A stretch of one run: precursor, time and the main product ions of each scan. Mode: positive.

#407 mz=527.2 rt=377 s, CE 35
365.1=1000.

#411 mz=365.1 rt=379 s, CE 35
185.1=645 203.1=1000.

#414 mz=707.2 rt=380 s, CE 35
365.1=54 383.1=138 527.2=229 543.1=116 544.1=56 545.2=1000.

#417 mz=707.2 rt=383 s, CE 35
365.1=53 381.9=54 383.1=89 525.3=55 526.0=57 527.3=255 544.2=139 545.2=1000.

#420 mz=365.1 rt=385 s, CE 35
185.1=610 203.1=1000.

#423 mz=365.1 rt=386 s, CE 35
185.0=614 203.0=1000.

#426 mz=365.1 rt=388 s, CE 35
185.0=669 203.1=1000.

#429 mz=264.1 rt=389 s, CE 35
200.1=69 228.0=202 246.0=1000.

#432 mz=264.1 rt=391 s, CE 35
200.1=68 228.1=210 246.1=1000.

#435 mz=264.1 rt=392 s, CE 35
200.0=71 228.0=209 246.0=1000.

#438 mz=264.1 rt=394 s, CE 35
200.2=67 228.1=206 246.0=1000.

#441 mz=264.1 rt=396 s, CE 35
200.0=62 228.1=229 246.1=1000.

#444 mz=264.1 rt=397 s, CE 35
200.0=72 228.0=233 246.0=1000.

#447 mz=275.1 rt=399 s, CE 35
94.1=68 138.1=1000 152.2=387 231.1=110.

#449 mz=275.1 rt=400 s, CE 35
94.1=67 138.1=1000 152.1=386 231.2=108.

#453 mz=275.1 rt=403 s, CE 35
94.1=70 138.1=1000 152.1=378 231.2=112.

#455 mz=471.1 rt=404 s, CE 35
229.0=40 247.1=1000.

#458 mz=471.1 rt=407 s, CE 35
229.0=47 245.2=100 247.0=1000 453.0=53.

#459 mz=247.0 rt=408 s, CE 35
229.0=1000.

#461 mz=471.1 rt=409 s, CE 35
229.1=50 245.1=521 247.1=1000 358.2=42 435.1=46 453.0=91.

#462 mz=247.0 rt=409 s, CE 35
229.0=1000.

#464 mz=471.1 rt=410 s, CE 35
245.1=1000 247.0=548 358.2=76 453.1=52.

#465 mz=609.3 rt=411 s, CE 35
195.1=129 236.2=74 365.2=126 368.2=110 397.2=1000 436.2=127 448.2=970 577.3=254.

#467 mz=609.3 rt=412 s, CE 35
195.1=126 236.1=82 365.2=117 368.2=104 397.2=1000 436.2=129 448.2=971 577.3=239.

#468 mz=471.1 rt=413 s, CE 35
245.1=1000 247.1=393 358.2=86 453.0=43.

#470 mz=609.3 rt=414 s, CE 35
195.1=127 236.1=65 365.2=124 368.2=92 397.2=1000 436.2=149 448.2=944 577.3=240.

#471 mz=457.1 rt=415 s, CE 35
233.2=60 321.3=80 325.1=67 352.0=52 364.8=240 377.2=41 379.0=49 383.0=299 411.4=49 421.1=887 437.2=40 439.0=1000 440.1=42 448.1=49.

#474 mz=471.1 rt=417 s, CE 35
245.1=598 247.1=1000 358.2=52 376.2=56 453.0=115.

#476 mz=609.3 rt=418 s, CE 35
195.2=135 236.2=87 365.2=132 368.2=95 397.2=992 436.2=127 448.2=1000 577.3=232.

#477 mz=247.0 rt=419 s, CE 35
229.0=1000.

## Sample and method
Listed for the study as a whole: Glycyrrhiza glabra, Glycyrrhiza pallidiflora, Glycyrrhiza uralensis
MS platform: LTQ-FT (Thermo Fisher Scientific)
Sample: isolate: KDRI2022_SE34_GU0001; organism: Glycyrrhiza uralensis; tissue: leaf
Dataset: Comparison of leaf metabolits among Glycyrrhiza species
